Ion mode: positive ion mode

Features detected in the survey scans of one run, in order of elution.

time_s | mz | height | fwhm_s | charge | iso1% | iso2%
315 | 891.178 | 2.2e1 | 3 | - | - | -
316 | 115.963 | 1.8e1 | 7 | - | - | -
316 | 130.005 | 9.1e0 | 7 | - | - | -
317 | 589.070 | 2.8e1 | 4 | - | - | -
317 | 156.961 | 7.1e0 | 7 | - | - | -
317 | 117.939 | 7.1e0 | 4 | - | - | -
318 | 757.192 | 4.4e1 | 3 | - | - | -
318 | 525.117 | 4.3e1 | 4 | - | - | -
318 | 1530.285 | 4.3e1 | 2 | - | - | -
318 | 633.060 | 2.9e1 | 3 | - | - | -
318 | 590.073 | 3.6e1 | 3 | - | - | -
318 | 758.205 | 2.1e1 | 4 | - | - | -
319 | 830.161 | 2.5e1 | 5 | - | - | -
319 | 689.187 | 1.3e1 | 3 | - | - | -
319 | 829.174 | 4.8e1 | 6 | - | - | -
319 | 956.259 | 4.1e1 | 3 | - | - | -
319 | 558.067 | 2.1e1 | 3 | - | - | -
319 | 1010.169 | 1.4e1 | 3 | - | - | -
319 | 143.962 | 1.0e1 | 8 | - | - | -
319 | 139.984 | 9.8e0 | 8 | - | - | -
320 | 241.878 | 9.5e0 | 5 | - | - | -
321 | 816.190 | 1.3e1 | 3 | - | - | -
321 | 115.961 | 1.2e1 | 6 | - | - | -
321 | 111.986 | 1.7e1 | 8 | - | - | -
322 | 115.968 | 1.7e1 | 6 | - | - | -
323 | 815.199 | 2.1e1 | 6 | - | - | -
324 | 835.271 | 3.2e1 | 3 | - | - | -
324 | 158.002 | 1.8e1 | 6 | - | - | -
324 | 137.988 | 8.1e0 | 4 | - | - | -
325 | 111.979 | 2.3e1 | 6 | - | - | -
326 | 154.997 | 3.3e1 | 20 | - | - | -
326 | 111.982 | 2.3e1 | 6 | - | - | -
326 | 110.018 | 2.2e1 | 8 | - | - | -
326 | 112.956 | 1.6e1 | 6 | - | - | -
327 | 241.886 | 1.2e1 | 8 | - | - | -
327 | 102.091 | 3.0e1 | 16 | - | - | -
328 | 182.978 | 2.1e1 | 12 | - | - | -
328 | 110.017 | 1.9e1 | 13 | - | - | -
328 | 171.989 | 1.2e1 | 7 | - | - | -
328 | 686.176 | 8.1e0 | 6 | - | - | -
